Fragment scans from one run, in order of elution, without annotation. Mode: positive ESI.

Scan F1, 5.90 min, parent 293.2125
strong (>30%): 93.072 134.829 151.107 161.097 191.133 219.101 221.115 232.925 251.194 264.194 275.219 277.178 277.219 291.246

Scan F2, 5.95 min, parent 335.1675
strong (>30%): 87.041 89.061 101.055 125.019 149.058 206.088 222.071 225.133 253.213 254.219 294.256 307.040 320.106 335.172

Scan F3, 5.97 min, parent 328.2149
strong (>30%): 231.233 232.235 248.260
medium (5-30%): 103.078 113.128 127.151 155.107 169.193 188.108 246.082 248.903 249.119 249.255 313.180

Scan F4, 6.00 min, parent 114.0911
strong (>30%): 82.542 114.092

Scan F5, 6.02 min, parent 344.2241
strong (>30%): 106.039 133.087 274.184 293.264 297.251 302.923 327.074 327.287 328.080
medium (5-30%): 85.099 145.095 233.034 248.150 262.278

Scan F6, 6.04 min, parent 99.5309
strong (>30%): 88.022 97.028

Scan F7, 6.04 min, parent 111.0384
strong (>30%): 96.014 97.031 100.124 105.013
medium (5-30%): 99.889

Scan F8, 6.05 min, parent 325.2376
strong (>30%): 111.120 139.098 203.108 209.158 271.246 307.106 309.287 325.238
medium (5-30%): 109.101 277.092 289.227 293.792 316.942 323.215

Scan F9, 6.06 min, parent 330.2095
strong (>30%): 114.095 149.059 200.856 313.188
medium (5-30%): 231.226 271.128 287.034 314.939 316.019

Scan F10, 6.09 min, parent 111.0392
strong (>30%): 87.089 88.025 97.027 99.015 100.955

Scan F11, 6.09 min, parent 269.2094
strong (>30%): 95.091 103.076 181.158 205.194 215.176 217.195 223.204 228.228 232.943 233.095 235.197 243.748 250.068 254.101

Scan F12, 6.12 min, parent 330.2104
strong (>30%): 97.098 118.087 149.060 177.159 190.875 195.141 205.005 223.127 285.255 289.177 319.193
medium (5-30%): 77.878 171.115 248.975

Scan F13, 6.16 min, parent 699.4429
strong (>30%): 699.443
medium (5-30%): 183.082 187.144 207.102 243.119 381.316 413.177 437.188 587.386 605.425 606.415 666.459 681.363 685.495

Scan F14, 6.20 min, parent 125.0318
strong (>30%): 124.087 125.028 125.068
medium (5-30%): 124.358

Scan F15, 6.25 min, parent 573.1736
strong (>30%): 121.054 121.096 133.096 140.068 144.087 153.095 209.130 227.124 443.208 456.207 468.130 507.180 535.324 573.175

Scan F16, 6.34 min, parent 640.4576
strong (>30%): 110.104 123.119 133.086 135.113 208.131 300.299 312.220 339.156 349.187 369.159 415.281 605.421 636.017
medium (5-30%): 155.103

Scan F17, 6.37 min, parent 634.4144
strong (>30%): 133.088 163.113 171.068 187.149 188.102 221.136 227.136 244.112 330.732 351.071 405.063 614.440 629.417 634.409

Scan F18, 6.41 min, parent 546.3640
strong (>30%): 87.045 103.057 123.044 133.087 159.103 160.911 177.112 221.130 254.143 353.751 451.357 451.409 468.389 469.385

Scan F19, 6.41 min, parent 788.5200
strong (>30%): 89.063 115.082 133.085 155.092 191.111 228.204 275.202 291.233 315.044 568.381 583.346 643.086 691.368 788.520

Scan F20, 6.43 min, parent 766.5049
strong (>30%): 89.059 131.068 133.086 149.098 163.073 265.191 273.219 758.529 766.501
medium (5-30%): 91.054 146.093 291.246 341.189 582.866

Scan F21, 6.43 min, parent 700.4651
strong (>30%): 700.472
medium (5-30%): 87.043 133.087 165.099 219.130 225.924 241.139 385.750 388.163 423.959 427.766 691.947 692.457 697.425

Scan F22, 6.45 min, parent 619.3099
strong (>30%): 619.308
medium (5-30%): 89.061 113.135 124.078 201.090 255.151 307.044 320.726 341.285 425.339 477.997 499.361 502.249 585.427

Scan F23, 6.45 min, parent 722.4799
strong (>30%): 89.063 102.065 117.089 133.086 248.204 295.690 344.224 351.209 371.169 407.194 685.370 712.965 719.542 722.475

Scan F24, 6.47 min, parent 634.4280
strong (>30%): 89.060 133.085 175.097 252.175 330.741 556.440 557.444 625.921 627.942 634.424
medium (5-30%): 193.117 369.728 509.080 570.331

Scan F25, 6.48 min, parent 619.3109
strong (>30%): 149.129 167.072 177.111 178.118 195.062 199.130 273.152 421.021 501.368 585.326 617.422 619.304
medium (5-30%): 225.091 405.279

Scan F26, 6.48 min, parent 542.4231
strong (>30%): 140.067 155.181 177.111 209.115 209.159 243.150 247.203 261.140 282.265 352.149 427.252 488.336 498.505 528.170

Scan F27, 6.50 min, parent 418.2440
strong (>30%): 146.079 169.015 187.023 197.026 216.022 217.028 243.091 271.084 327.150 354.159 401.220 401.251 405.003 411.801

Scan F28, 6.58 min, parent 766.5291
strong (>30%): 89.058 133.088 134.089 165.089 191.111 289.147 291.234 335.252 412.386 475.358 496.014 709.328 750.502 766.528

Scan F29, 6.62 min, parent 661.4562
strong (>30%): 103.041 133.082 147.080 161.096 183.117 193.045 194.157 239.121 266.198 327.238 335.190 447.822 548.334 641.439

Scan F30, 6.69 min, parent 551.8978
strong (>30%): 83.020 104.006 111.083 111.116 133.086 243.159 253.180 263.126 283.264 311.224 381.238 507.901 509.232 549.345

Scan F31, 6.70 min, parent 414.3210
strong (>30%): 271.152 397.293
medium (5-30%): 121.061 132.846 133.083 165.090 183.098 191.177 247.209 252.188 269.194 297.278 298.273 303.245

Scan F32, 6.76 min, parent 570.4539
strong (>30%): 553.430 570.458
medium (5-30%): 85.097 89.073 161.080 168.039 211.133 215.132 219.108 283.259 383.181 409.222 441.187 554.435

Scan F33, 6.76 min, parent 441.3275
strong (>30%): 89.061 125.101 133.093 203.184 210.997 272.922 351.198 365.323 383.180 384.209 400.885 407.202 413.173 439.176

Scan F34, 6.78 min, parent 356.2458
strong (>30%): 133.089 137.131 165.096 220.929 249.138 253.211 259.262 262.877 267.042 274.016 276.290 276.325 277.294 331.307

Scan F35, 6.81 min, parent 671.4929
strong (>30%): 133.084 134.090 177.118 184.075 213.223 297.104 322.162 358.835 368.827 411.312 495.383 503.304 521.344 671.490

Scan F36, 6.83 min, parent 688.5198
strong (>30%): 133.085 688.512
medium (5-30%): 102.068 113.135 153.132 250.820 253.117 288.934 303.224 313.300 335.219 355.271 671.483 673.452

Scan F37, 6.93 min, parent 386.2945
strong (>30%): 107.072 386.299
medium (5-30%): 113.131 133.089 187.022 238.126 270.981 303.286 323.262 333.202 370.283 370.348 376.722 384.170

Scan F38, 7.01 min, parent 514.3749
strong (>30%): 89.058 133.088 406.244 414.755 505.857 506.357 508.847 512.414
medium (5-30%): 102.069 177.113 254.142 257.254 364.187 495.384

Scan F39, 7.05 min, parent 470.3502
strong (>30%): 89.060 103.069 133.087 144.079 177.110 243.161 316.295 340.217 362.221 370.727 373.722 451.278 461.834 462.330

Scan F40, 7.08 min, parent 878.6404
strong (>30%): 89.060 99.122 133.088 175.100 177.113 188.122 305.232 403.332 409.118 430.203 542.817 811.111 875.500 878.644

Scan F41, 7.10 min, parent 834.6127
strong (>30%): 834.614
medium (5-30%): 89.076 125.130 127.077 133.087 159.108 177.117 313.156 393.232 429.152 463.004 607.418 765.454 817.581

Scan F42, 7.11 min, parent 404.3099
strong (>30%): 99.117 122.102 133.083 278.945 283.261 285.161 296.189 307.176 307.671 366.875 369.289 387.333 397.283 402.335

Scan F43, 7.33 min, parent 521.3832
strong (>30%): 85.105 89.059 95.054 133.085 177.111 221.138 243.150 407.255 479.489 512.867 513.367 515.342 515.835 521.379

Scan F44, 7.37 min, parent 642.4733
strong (>30%): 133.085 602.421 642.475
medium (5-30%): 87.043 124.083 206.079 210.186 219.133 230.151 300.199 579.410 597.202 626.448 640.497

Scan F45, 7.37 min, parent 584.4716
strong (>30%): 107.966 109.064 127.117 133.108 175.132 203.131 239.069 311.140 346.009 371.232 403.236 441.228 552.353 567.458

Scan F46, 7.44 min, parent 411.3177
strong (>30%): 80.946 142.096 178.120 188.105 245.191 262.087 296.183 296.693 307.186 347.260 402.814 402.838 403.299 405.279

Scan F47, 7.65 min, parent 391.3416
strong (>30%): 89.066 99.041 107.071 133.087 134.094 141.162 149.027 177.114 195.126 297.724 375.307 389.287 391.347
medium (5-30%): 385.894

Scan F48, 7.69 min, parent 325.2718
strong (>30%): 325.270
medium (5-30%): 115.084 140.068 223.166 237.216 285.275 307.260 309.305
weak (<5%): 235.090

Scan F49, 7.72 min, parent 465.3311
strong (>30%): 95.087 140.068 166.099 177.111 188.102 210.120 276.156 340.703 349.717 360.215 369.296 449.383 454.342 456.324

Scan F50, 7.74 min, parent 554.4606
strong (>30%): 89.060 99.118 124.080 133.086 188.110 538.436 547.333 554.456
medium (5-30%): 102.069 221.139 286.293 423.271 537.436 551.352

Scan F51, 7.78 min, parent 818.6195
strong (>30%): 818.617
medium (5-30%): 89.062 103.074 127.151 133.087 155.181 166.084 177.110 209.124 211.244 265.170 313.100 797.193 802.590

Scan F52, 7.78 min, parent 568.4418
strong (>30%): 87.044 158.965 175.088 176.136 207.142 227.229 385.473 386.238 447.313 453.341 463.257 551.439 566.345 568.439

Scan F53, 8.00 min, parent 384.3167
strong (>30%): 384.315
medium (5-30%): 123.115 125.008 141.091 143.017 179.024 188.010 191.001 200.054 233.152 338.346 359.196 361.189 382.306

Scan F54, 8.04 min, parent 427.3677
strong (>30%): 95.085 101.059 109.105 110.094 135.118 136.118 153.101 171.120 187.144 198.965 201.169 287.270 289.143 385.365

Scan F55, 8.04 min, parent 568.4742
strong (>30%): 85.105 89.061 133.087 177.108 184.100 188.105 211.066 221.133 255.123 278.981 365.262 551.191 551.453 568.476

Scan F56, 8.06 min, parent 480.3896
strong (>30%): 81.068 97.099 107.084 117.068 133.094 195.125 239.149 286.186 435.364 436.362 442.988 463.401 478.366 480.394

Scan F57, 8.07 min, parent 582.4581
strong (>30%): 582.456
medium (5-30%): 87.045 115.076 140.066 212.119 218.175 255.224 265.190 283.187 390.284 423.296 449.310 523.434 545.350

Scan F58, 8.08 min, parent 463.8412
strong (>30%): 115.113 117.091 173.156 185.137 214.155 231.196 233.175 243.186 449.383
medium (5-30%): 145.122 232.197 273.184 288.221 455.349

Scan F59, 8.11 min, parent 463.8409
strong (>30%): 115.111 173.154 214.157
medium (5-30%): 99.078 117.090 174.155 203.165 231.201 243.173 269.713 301.217 351.209 423.325 463.839

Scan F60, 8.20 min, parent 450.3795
strong (>30%): 87.043 433.358 450.384
medium (5-30%): 89.050 95.085 129.054 134.091 180.976 213.104 219.116 243.150 247.969 285.277 431.375

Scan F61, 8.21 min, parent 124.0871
strong (>30%): 124.088
medium (5-30%): 123.097 124.041

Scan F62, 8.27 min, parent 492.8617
strong (>30%): 97.059 98.928 115.113 117.091 118.094 173.123 173.156 176.130 185.134 200.135 214.155 222.145 291.223 485.361

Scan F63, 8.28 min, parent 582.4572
strong (>30%): 582.457
medium (5-30%): 89.060 117.055 117.089 133.087 174.961 177.111 184.888 185.121 213.226 480.477 537.444 565.477 574.047

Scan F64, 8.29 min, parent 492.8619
strong (>30%): 115.112 173.154 214.156 231.195 243.172 484.354
medium (5-30%): 116.115 117.089 118.100 160.138 174.156 185.137 482.389 484.845

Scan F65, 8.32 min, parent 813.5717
strong (>30%): 133.084 155.178 157.086 167.105 191.146 233.161 259.152 295.092 299.284 441.120 459.295 501.034 757.664 813.571

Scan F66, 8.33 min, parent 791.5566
strong (>30%): 125.136 133.089 140.155 158.975 783.544 791.556
medium (5-30%): 81.068 102.067 111.116 155.107 188.081 221.142 338.225 783.089

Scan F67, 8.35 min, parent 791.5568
strong (>30%): 89.060 102.065 139.152 178.120 225.106 317.724 377.830 383.325 501.358 701.392 769.463 781.509 787.696 791.559

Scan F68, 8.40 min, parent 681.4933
strong (>30%): 177.113 672.990 673.480 681.501
medium (5-30%): 124.078 133.086 177.132 185.004 384.143 423.185 466.871 664.495 673.990 679.428

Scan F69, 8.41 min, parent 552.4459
strong (>30%): 87.044 550.624 552.445
medium (5-30%): 117.072 133.976 136.074 187.952 215.170 233.173 300.306 317.941 458.788 464.562 533.437

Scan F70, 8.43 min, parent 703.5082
strong (>30%): 124.083 133.086 144.075 155.100 177.109 195.183 221.136 294.686 558.392 694.988 695.497 696.892 701.524 703.501

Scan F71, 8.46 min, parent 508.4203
strong (>30%): 87.043 88.047 337.315 491.397 508.420
medium (5-30%): 89.061 99.112 115.114 117.091 133.088 187.144 299.287 450.775 459.972

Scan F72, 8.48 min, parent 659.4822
strong (>30%): 101.061 102.065 133.085 292.224 297.313 385.169 439.403 623.511 626.911 627.877 650.965 651.466 657.488 659.479

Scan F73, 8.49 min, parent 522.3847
strong (>30%): 115.112 173.154
medium (5-30%): 101.096 116.115 117.092 175.132 185.136 214.153 231.196 243.180 249.207 272.192 289.241 505.347

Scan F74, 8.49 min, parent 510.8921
strong (>30%): 87.044 101.096 115.112 117.088 173.154 175.133 231.197 233.176 234.179
medium (5-30%): 169.147 174.156 214.159 251.198 407.300

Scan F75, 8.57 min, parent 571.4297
strong (>30%): 124.078 133.085 134.098 177.117 361.722 373.726 429.268 437.267 508.775 554.406 564.350 565.401 569.446 571.435

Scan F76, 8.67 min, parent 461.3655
strong (>30%): 89.060 133.087 135.118 155.097 166.090 177.108 188.105 210.114 326.706 437.238 452.852 453.353 455.829 461.362

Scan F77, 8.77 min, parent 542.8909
strong (>30%): 115.113 117.091 173.154 175.138 214.154
medium (5-30%): 116.114 174.152 175.161 176.139 181.051 233.175 246.088 251.185 289.236

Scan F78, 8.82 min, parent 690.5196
strong (>30%): 161.118 184.886 340.845 361.050 388.265 422.769 423.352 434.217 458.333 510.764 582.416 658.713 673.504 690.513

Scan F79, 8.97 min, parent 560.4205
strong (>30%): 108.086 115.077 115.112 117.091 173.155 175.131 229.190 248.235 299.311 316.245 343.765 383.329 506.030 537.997

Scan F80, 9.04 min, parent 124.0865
strong (>30%): 124.086
medium (5-30%): 115.860

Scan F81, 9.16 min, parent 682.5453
strong (>30%): 682.543
medium (5-30%): 133.086 216.171 239.124 255.234 284.821 302.324 361.227 396.253 495.269 611.418 611.923 631.428 679.998

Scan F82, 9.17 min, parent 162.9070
strong (>30%): 122.098 126.965 162.904

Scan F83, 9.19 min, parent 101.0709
strong (>30%): 101.072
medium (5-30%): 98.001

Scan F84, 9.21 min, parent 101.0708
strong (>30%): 76.874 78.729 101.072

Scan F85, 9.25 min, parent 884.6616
strong (>30%): 227.200
medium (5-30%): 127.153 183.095 215.794 228.204 277.211 323.258 337.271 403.264 569.310 656.585 826.520 880.933 884.671

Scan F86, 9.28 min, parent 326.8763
strong (>30%): 87.977 90.973 158.965 191.072 232.867 261.892 278.852 279.898 325.113
medium (5-30%): 192.901 208.924 281.901 283.904 325.195

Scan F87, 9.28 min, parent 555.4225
strong (>30%): 190.907 386.226 537.425 555.426
medium (5-30%): 86.103 89.061 90.976 206.142 293.210 342.729 346.786 385.836 432.280 508.766

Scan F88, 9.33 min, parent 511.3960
strong (>30%): 142.939 511.397
medium (5-30%): 87.046 107.080 140.073 142.956 144.932 174.948 216.920 299.721 424.733 465.793 469.394 509.426

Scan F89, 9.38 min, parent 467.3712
strong (>30%): 352.802 467.373
medium (5-30%): 117.096 168.045 183.216 202.898 244.970 284.809 298.990 353.800 421.347 423.153 465.163 465.411

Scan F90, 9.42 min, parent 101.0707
strong (>30%): 84.108 101.072

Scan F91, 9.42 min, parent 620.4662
strong (>30%): 101.099 115.113 117.092 145.964 156.101 173.154 175.133 199.169 298.749 617.426 620.462
medium (5-30%): 176.132 243.178 284.823

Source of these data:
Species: Homo sapiens
Instrument: maXis
Method: C18 positive ESI, maXis Q-TOF
Treatment: common beauty products applied
Clinical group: healthy
Time: week 6.5
Material: skin swab, Arm
Title: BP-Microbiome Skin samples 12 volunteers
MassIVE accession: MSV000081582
